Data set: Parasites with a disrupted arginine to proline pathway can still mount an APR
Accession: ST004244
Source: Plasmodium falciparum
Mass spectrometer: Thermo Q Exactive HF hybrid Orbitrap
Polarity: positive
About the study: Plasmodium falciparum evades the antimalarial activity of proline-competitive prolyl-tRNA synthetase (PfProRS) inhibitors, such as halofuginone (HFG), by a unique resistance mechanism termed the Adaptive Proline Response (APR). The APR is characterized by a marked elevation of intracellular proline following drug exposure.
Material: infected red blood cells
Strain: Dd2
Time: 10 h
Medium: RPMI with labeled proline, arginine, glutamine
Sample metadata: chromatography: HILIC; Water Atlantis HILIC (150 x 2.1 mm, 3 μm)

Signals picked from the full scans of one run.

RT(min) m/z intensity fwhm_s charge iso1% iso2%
12.13 102.128 6.2e5 2 - - -
12.15 199.189 4.9e5 1 1 7 -
12.15 179.128 7.2e5 3 - - -
12.15 141.958 5.6e5 4 - - -
12.16 84.960 6.4e5 4 - - -
12.16 118.065 5.9e5 2 - - -
12.17 100.076 3.1e6 3 - - -
12.17 74.096 1.5e6 1 - - -
12.18 102.128 6.1e5 3 - - -
12.18 144.982 4.2e5 3 - - -
12.18 196.169 3.3e6 9 - - -
12.18 125.986 1.6e6 3 - - -
12.18 279.093 1.6e6 53 - - -
12.18 74.096 1.6e6 1 - - -
12.18 118.086 1.4e6 3 - - -
12.18 146.165 1.2e6 7 - - -
12.18 172.133 1.0e6 35 - - -
12.18 167.013 5.8e5 6 - - -
12.18 124.087 5.0e5 5 - - -
12.19 130.159 8.1e5 2 - - -
12.19 194.115 5.1e5 4 - - -
12.19 141.000 8.8e5 2 - - -
12.19 141.958 5.7e5 3 - - -
12.20 100.076 3.1e6 3 - - -
12.20 197.173 4.4e5 4 - - -
12.21 102.128 5.8e5 3 - - -
12.21 199.189 5.7e5 1 1 7 -
12.22 74.096 1.5e6 3 - - -
12.22 125.986 1.5e6 3 - - -
12.22 130.159 7.8e5 6 - - -
12.22 167.013 5.3e5 1 - - -
12.22 197.173 4.1e5 3 1 10 -
12.22 141.000 8.5e5 2 - - -
12.23 167.013 5.7e5 1 - - -
12.23 141.958 5.4e5 3 - - -
12.24 187.225 1.3e6 1 - - -
12.25 158.027 2.6e6 16 - - -
12.25 84.960 5.8e5 3 - - -
12.26 179.128 4.3e5 4 - - -
12.27 74.096 1.5e6 7 - - -
12.27 167.013 5.9e5 3 - - -
12.28 100.076 3.0e6 1 - - -
12.28 118.086 1.4e6 9 - - -
12.28 125.986 1.5e6 3 - - -
12.29 167.013 5.3e5 1 - - -
12.29 194.115 5.1e5 7 - - -
12.29 124.087 4.9e5 12 - - -
12.30 187.225 1.5e6 2 - - -
12.30 146.165 1.1e6 1 - - -
12.30 118.065 6.1e5 3 - - -
12.30 141.000 7.4e5 1 - - -
12.31 197.173 4.1e5 3 - - -
12.31 100.076 2.8e6 1 - - -
12.32 141.958 7.1e5 2 1 4 -
12.32 84.960 6.5e5 6 - - -
12.33 196.170 3.3e6 39 1 13 1
12.33 100.076 3.0e6 2 - - -
12.33 214.093 5.0e5 2 - - -
12.33 182.985 4.8e5 6 1 5 -
12.33 187.225 1.3e6 1 - - -
12.33 118.065 5.8e5 1 - - -
12.33 144.982 4.0e5 2 - - -
12.35 100.076 3.0e6 2 - - -
12.35 216.085 1.6e6 12 - - -
12.35 141.000 8.0e5 4 - - -
12.35 118.065 6.1e5 5 - - -
12.36 125.986 1.6e6 1 - - -
12.36 167.013 5.6e5 6 - - -
12.36 172.133 9.5e5 4 - - -
12.36 130.159 7.8e5 4 - - -
12.36 102.128 5.8e5 3 - - -
12.36 231.116 8.7e5 87 - - -
12.36 84.960 6.2e5 2 - - -
12.36 197.173 4.3e5 7 - - -
12.36 144.982 4.3e5 4 - - -
12.37 141.958 5.5e5 5 - - -
12.38 102.128 5.7e5 2 - - -
12.38 100.076 3.0e6 1 - - -
12.38 74.096 1.5e6 4 - - -
12.38 125.986 1.5e6 2 - - -
12.39 187.225 1.5e6 2 - - -
12.39 194.115 5.4e5 7 - - -
12.42 118.065 5.6e5 2 - - -
12.43 74.096 1.5e6 2 - - -
12.43 130.159 7.7e5 3 - - -
12.43 102.128 5.7e5 4 - - -
12.43 144.982 4.1e5 4 - - -
12.45 182.985 4.2e5 2 - - -
12.45 167.013 5.6e5 5 - - -
12.47 100.076 3.1e6 4 - - -
12.47 125.986 1.5e6 7 - - -
12.47 141.958 7.4e5 2 - - -
12.47 102.128 5.9e5 1 - - -
12.47 182.985 5.6e5 2 - - -
12.47 194.115 4.7e5 2 - - -
12.47 197.173 4.4e5 3 - - -
12.48 141.000 8.5e5 3 - - -
12.48 118.065 5.9e5 1 - - -
12.48 84.960 5.9e5 1 - - -
12.49 182.985 5.5e5 2 - - -
12.49 124.087 5.4e5 6 - - -
12.49 187.225 1.6e6 3 - - -
12.49 74.096 1.5e6 5 - - -
12.49 118.086 1.3e6 3 - - -
12.49 130.159 8.2e5 12 - - -
12.49 102.128 5.5e5 2 - - -
12.50 100.076 3.1e6 3 - - -
12.50 118.065 5.3e5 1 - - -
12.51 182.985 4.1e5 1 - - -
12.52 144.982 4.1e5 4 - - -
12.53 141.000 8.2e5 5 - - -
12.53 118.065 5.9e5 4 - - -
12.53 124.087 4.4e5 2 - - -
12.54 187.225 1.5e6 1 - - -
12.54 102.128 5.1e5 3 - - -
12.54 100.075 3.0e6 2 1 6 -
12.54 141.958 6.4e5 3 - - -
12.56 84.960 6.4e5 6 - - -
12.57 158.027 2.7e6 16 - - -
12.57 216.085 1.6e6 5 - - -
12.57 231.116 9.4e5 9 - - -
12.57 187.225 1.4e6 1 - - -
12.58 141.958 6.5e5 2 - - -
12.58 182.985 5.3e5 1 - - -
12.58 187.225 1.6e6 5 - - -
12.58 118.086 1.3e6 2 - - -
12.58 102.128 5.6e5 4 - - -
12.58 194.115 5.2e5 6 - - -
12.58 144.982 4.6e5 3 - - -
12.59 84.960 5.8e5 1 - - -
12.59 118.065 5.5e5 1 - - -
12.60 118.065 6.0e5 6 - - -
12.61 125.986 1.5e6 3 - - -
12.61 124.087 4.8e5 1 - - -
12.62 141.000 8.0e5 3 - - -
12.63 118.086 1.7e6 2 - - -
12.63 146.165 1.3e6 21 - - -
12.63 141.958 8.7e5 4 - - -
12.63 182.985 6.5e5 2 - - -
12.63 194.115 5.1e5 5 - - -
12.63 104.107 4.4e5 1 - - -
12.63 74.096 1.5e6 8 - - -
12.64 74.096 1.3e6 2 - - -
12.65 124.087 4.7e5 2 - - -
12.65 187.225 1.6e6 2 - - -
12.65 167.013 6.2e5 6 - - -
12.65 102.128 5.7e5 2 - - -
12.65 144.982 4.6e5 3 - - -
12.65 197.173 4.5e5 3 - - -
12.67 100.076 3.1e6 1 - - -
12.67 84.960 6.3e5 3 - - -
12.67 197.173 4.4e5 4 - - -
12.68 187.225 1.4e6 2 - - -
12.68 141.958 7.7e5 5 - - -
12.69 118.065 6.2e5 3 - - -
12.69 102.128 5.3e5 1 - - -
12.69 141.000 8.5e5 4 - - -
12.69 130.159 8.5e5 8 - - -
12.71 124.087 4.6e5 7 - - -
12.71 144.982 4.2e5 3 - - -
12.72 187.225 1.4e6 1 - - -
12.72 141.000 8.0e5 3 - - -
12.73 118.086 1.2e6 3 - - -
12.73 102.128 5.6e5 2 - - -
12.73 167.013 5.3e5 6 - - -
12.74 125.986 1.5e6 2 - - -
12.74 100.076 2.7e6 1 - - -
12.74 158.027 2.2e6 2 - - -
12.75 141.959 5.5e5 2 - - -
12.75 74.096 1.3e6 1 - - -
12.75 102.128 5.1e5 2 - - -
12.75 216.085 1.6e6 14 - - -
12.77 74.096 1.4e6 3 - - -
12.77 167.013 5.6e5 3 - - -
12.78 118.086 1.3e6 5 - - -
12.78 146.165 1.1e6 8 - - -
12.78 102.128 5.6e5 1 - - -
12.78 100.076 2.8e6 1 1 6 -
12.78 118.065 6.6e5 3 - - -
12.79 100.076 3.1e6 2 - - -
12.79 141.000 9.2e5 3 - - -
12.79 84.960 6.3e5 2 - - -
12.80 279.093 1.5e6 8 - - -
12.80 125.986 1.5e6 3 - - -
12.80 194.115 5.4e5 3 - - -
12.80 197.173 4.2e5 4 - - -
12.80 163.133 4.0e5 8 - - -
12.82 100.076 3.1e6 1 - - -
12.82 74.096 1.5e6 3 - - -
12.82 146.165 1.1e6 3 - - -
12.82 167.013 5.3e5 3 - - -
12.82 124.087 4.3e5 2 - - -
12.83 141.959 7.1e5 4 - - -
12.83 197.173 4.3e5 5 - - -
12.84 141.000 8.2e5 2 - - -
12.85 216.085 1.6e6 9 - - -
12.85 102.128 5.6e5 4 - - -
12.86 279.093 1.6e6 9 - - -
12.86 84.960 6.6e5 1 - - -
12.86 124.087 4.6e5 5 - - -
